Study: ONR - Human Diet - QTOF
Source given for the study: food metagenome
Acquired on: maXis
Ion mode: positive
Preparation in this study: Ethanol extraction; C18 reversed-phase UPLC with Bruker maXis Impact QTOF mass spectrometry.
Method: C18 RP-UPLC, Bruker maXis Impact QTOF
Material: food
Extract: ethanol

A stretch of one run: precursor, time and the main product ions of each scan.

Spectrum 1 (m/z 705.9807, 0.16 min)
VS, 50-100%:
644.0081
S, 20-50%:
705.9808
M, 5-20%:
519.0068 602.0222 645.0172 685.9675

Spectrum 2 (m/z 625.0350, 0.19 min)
VS, 50-100%:
622.0283
M, 5-20%:
540.0062 623.0315
W, 0-5%:
477.9888 558.0163

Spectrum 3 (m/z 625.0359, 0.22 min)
VS, 50-100%:
622.0283
S, 20-50%:
112.8960
M, 5-20%:
114.8930 122.9254 232.8975 477.9886 540.0057 623.0314
W, 0-5%:
96.9222 192.9991 234.8941 235.0559 238.8425 248.8714 254.8175 264.8447 558.0162

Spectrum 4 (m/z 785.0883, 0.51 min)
VS, 50-100%:
164.0687
M, 5-20%:
151.0776 165.0706 622.0270 644.0088
W, 0-5%:
168.1036 713.9733

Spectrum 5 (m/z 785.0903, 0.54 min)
VS, 50-100%:
164.0691
S, 20-50%:
644.0092
M, 5-20%:
151.0743 165.0707 622.0291
W, 0-5%:
645.0167

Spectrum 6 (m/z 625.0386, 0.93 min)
VS, 50-100%:
622.0285
M, 5-20%:
540.0061 623.0310
W, 0-5%:
477.9888 558.0168

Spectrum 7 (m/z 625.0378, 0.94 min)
VS, 50-100%:
622.0289
M, 5-20%:
540.0064 623.0316
W, 0-5%:
477.9893 558.0172

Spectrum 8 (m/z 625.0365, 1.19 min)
VS, 50-100%:
622.0288
M, 5-20%:
540.0058 623.0316
W, 0-5%:
477.9884 558.0161

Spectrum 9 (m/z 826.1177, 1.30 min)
VS, 50-100%:
622.0300
S, 20-50%:
188.0708
M, 5-20%:
189.0769 205.0961 623.0347
W, 0-5%:
624.0489 644.0067

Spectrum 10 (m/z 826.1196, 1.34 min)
VS, 50-100%:
622.0281
S, 20-50%:
188.0719
M, 5-20%:
135.0030 203.0513 205.0990 623.0298 644.0061
W, 0-5%:
189.0737 249.0659 645.0184

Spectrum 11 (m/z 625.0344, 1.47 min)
VS, 50-100%:
622.0289
M, 5-20%:
540.0066 623.0322
W, 0-5%:
477.9899 558.0169

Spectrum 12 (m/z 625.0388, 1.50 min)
VS, 50-100%:
622.0291
M, 5-20%:
540.0065 623.0319
W, 0-5%:
477.9893 558.0174

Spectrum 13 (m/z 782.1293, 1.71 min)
VS, 50-100%:
144.0797
M, 5-20%:
143.0752 145.0833 161.1080 622.0317
W, 0-5%:
623.0273

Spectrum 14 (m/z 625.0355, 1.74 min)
VS, 50-100%:
622.0288
M, 5-20%:
540.0068 623.0311
W, 0-5%:
477.9898 558.0164

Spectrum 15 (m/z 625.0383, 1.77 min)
VS, 50-100%:
622.0291
M, 5-20%:
540.0064 623.0317
W, 0-5%:
477.9899 558.0164

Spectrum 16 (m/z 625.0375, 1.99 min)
VS, 50-100%:
622.0290
M, 5-20%:
540.0062 623.0319
W, 0-5%:
477.9898 558.0170

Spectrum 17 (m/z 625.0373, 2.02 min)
VS, 50-100%:
622.0284
M, 5-20%:
540.0059 623.0317
W, 0-5%:
477.9899 558.0162

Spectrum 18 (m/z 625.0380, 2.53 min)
VS, 50-100%:
622.0287
M, 5-20%:
540.0062 623.0316
W, 0-5%:
477.9894 558.0164

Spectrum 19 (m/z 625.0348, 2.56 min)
VS, 50-100%:
622.0289
M, 5-20%:
540.0064 623.0321
W, 0-5%:
477.9893 558.0165

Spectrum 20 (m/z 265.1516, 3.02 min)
VS, 50-100%:
145.0280 177.0551
M, 5-20%:
84.9599 89.0374 100.9917 117.0345 118.0372 120.0816 123.0460 149.0600 151.9741 178.0598 249.1611 265.1508

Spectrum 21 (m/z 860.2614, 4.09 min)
VS, 50-100%:
207.0655
S, 20-50%:
175.0387
M, 5-20%:
124.0381 135.0018 208.0682
W, 0-5%:
119.0502 147.0456 351.1132 369.1168 737.2294

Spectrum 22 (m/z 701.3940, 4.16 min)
VS, 50-100%:
701.3922
M, 5-20%:
644.0112

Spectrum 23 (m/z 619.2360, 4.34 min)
VS, 50-100%:
540.0063
S, 20-50%:
393.9715 455.9875 475.9938 477.9891 558.0183
M, 5-20%:
329.9579 331.9530 351.9596 413.9757 415.9720 457.9827 541.0098
W, 0-5%:
269.9379 289.9441 291.9381 353.9563 373.9660

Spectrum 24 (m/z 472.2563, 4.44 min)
VS, 50-100%:
472.2566
W, 0-5%:
265.1656

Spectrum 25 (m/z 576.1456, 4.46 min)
VS, 50-100%:
576.1454
S, 20-50%:
347.0949
M, 5-20%:
190.0087 305.0871 348.0987 534.1006 536.0998
W, 0-5%:
185.0442 259.0782 349.1014 490.1052 535.1002

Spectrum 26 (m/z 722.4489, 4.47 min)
VS, 50-100%:
722.4477
W, 0-5%:
622.0273

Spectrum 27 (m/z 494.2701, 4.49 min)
VS, 50-100%:
494.2694
W, 0-5%:
491.2888

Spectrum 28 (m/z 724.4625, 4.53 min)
VS, 50-100%:
724.4620
M, 5-20%:
333.0624 355.0478 722.4423
W, 0-5%:
385.0424 622.0318 721.8833 722.3906

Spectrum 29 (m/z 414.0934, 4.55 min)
VS, 50-100%:
414.0923
M, 5-20%:
201.0051 243.0828
W, 0-5%:
290.8718

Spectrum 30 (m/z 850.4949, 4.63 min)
VS, 50-100%:
850.4925
W, 0-5%:
135.0031

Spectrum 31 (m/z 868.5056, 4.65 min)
VS, 50-100%:
868.5058

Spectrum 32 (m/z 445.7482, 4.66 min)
VS, 50-100%:
445.7469
S, 20-50%:
398.3420
M, 5-20%:
399.3459
W, 0-5%:
85.0290 98.0968 129.0539 372.7218 373.2250 380.3342 400.3532

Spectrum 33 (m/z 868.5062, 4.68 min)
VS, 50-100%:
868.5060

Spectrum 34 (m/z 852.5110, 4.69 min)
VS, 50-100%:
852.5119
W, 0-5%:
852.9026 853.0027

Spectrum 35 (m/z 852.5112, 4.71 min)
VS, 50-100%:
852.5115
W, 0-5%:
852.9021

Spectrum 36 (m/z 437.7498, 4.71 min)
VS, 50-100%:
398.3433 437.7510
M, 5-20%:
85.0271 98.0969 399.3523

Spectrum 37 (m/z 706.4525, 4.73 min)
VS, 50-100%:
706.4530
W, 0-5%:
134.9999 540.0262 644.0078 645.0094

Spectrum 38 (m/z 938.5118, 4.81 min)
VS, 50-100%:
938.5096
M, 5-20%:
894.5168 935.5563
W, 0-5%:
135.0022 380.3351 895.5217 896.5380 936.5304

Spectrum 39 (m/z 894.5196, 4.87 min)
VS, 50-100%:
894.5217
W, 0-5%:
894.3967 894.6592

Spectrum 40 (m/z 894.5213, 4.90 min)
VS, 50-100%:
894.5199
W, 0-5%:
622.0350 892.5194

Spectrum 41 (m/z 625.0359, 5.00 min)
VS, 50-100%:
622.0290
M, 5-20%:
540.0062 623.0317
W, 0-5%:
477.9895 558.0169

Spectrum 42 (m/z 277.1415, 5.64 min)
VS, 50-100%:
201.0466
S, 20-50%:
219.0558
M, 5-20%:
173.0543 202.0467 220.0635 277.1438

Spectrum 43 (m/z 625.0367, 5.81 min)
VS, 50-100%:
622.0288
M, 5-20%:
540.0062 623.0318
W, 0-5%:
477.9891 558.0172

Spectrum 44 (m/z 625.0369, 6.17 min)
VS, 50-100%:
622.0283
M, 5-20%:
540.0065 623.0315
W, 0-5%:
477.9892 558.0162

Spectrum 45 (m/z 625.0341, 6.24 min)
VS, 50-100%:
622.0287
M, 5-20%:
540.0058 623.0318
W, 0-5%:
477.9894 558.0163

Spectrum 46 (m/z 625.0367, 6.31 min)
VS, 50-100%:
622.0287
M, 5-20%:
540.0058 623.0317
W, 0-5%:
477.9896 558.0177

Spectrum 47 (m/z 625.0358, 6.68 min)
VS, 50-100%:
622.0288
M, 5-20%:
540.0061 623.0317
W, 0-5%:
477.9899 558.0161

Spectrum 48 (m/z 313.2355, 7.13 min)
VS, 50-100%:
313.2363
S, 20-50%:
144.0802

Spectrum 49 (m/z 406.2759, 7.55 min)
VS, 50-100%:
406.2750
S, 20-50%:
342.2778
M, 5-20%:
108.0435 192.1347 205.1451 258.1858 315.2506 343.2778
W, 0-5%:
122.0572 136.0744 164.1065 286.2108 287.2184 342.2441 391.2508 392.2584

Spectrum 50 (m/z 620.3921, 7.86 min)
VS, 50-100%:
540.0067
S, 20-50%:
477.9900 558.0170
M, 5-20%:
331.9543 351.9601 393.9711 413.9770 415.9744 455.9893 457.9822 475.9954 541.0068
W, 0-5%:
125.9911 269.9359 289.9456 352.9446 395.9665 620.3921

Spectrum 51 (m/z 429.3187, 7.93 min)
VS, 50-100%:
429.3201
M, 5-20%:
311.2961
W, 0-5%:
312.3006

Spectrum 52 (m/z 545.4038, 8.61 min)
VS, 50-100%:
545.4037
W, 0-5%:
298.3450

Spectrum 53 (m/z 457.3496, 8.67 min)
VS, 50-100%:
457.3499
W, 0-5%:
455.2230

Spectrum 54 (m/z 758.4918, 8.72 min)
VS, 50-100%:
184.0732 758.4874
M, 5-20%:
99.0813 322.3153

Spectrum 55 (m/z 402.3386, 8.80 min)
VS, 50-100%:
121.0646
S, 20-50%:
311.2987
M, 5-20%:
93.0676 122.0681 138.0920 312.2994 400.3812 402.3376
W, 0-5%:
115.9570

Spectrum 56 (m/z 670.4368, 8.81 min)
VS, 50-100%:
670.4354
M, 5-20%:
312.3027 668.4081

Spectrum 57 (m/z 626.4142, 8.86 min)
VS, 50-100%:
623.0314
S, 20-50%:
624.0342
M, 5-20%:
541.0111 626.4149
W, 0-5%:
478.9873 559.0204

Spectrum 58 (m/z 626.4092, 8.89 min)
VS, 50-100%:
623.0318
S, 20-50%:
624.0341
M, 5-20%:
541.0065
W, 0-5%:
478.9934 626.4103

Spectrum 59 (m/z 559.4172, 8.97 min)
VS, 50-100%:
559.4182
M, 5-20%:
123.0428 209.0803 237.1086

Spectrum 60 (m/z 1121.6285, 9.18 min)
VS, 50-100%:
1121.6227
W, 0-5%:
135.0033 843.3940
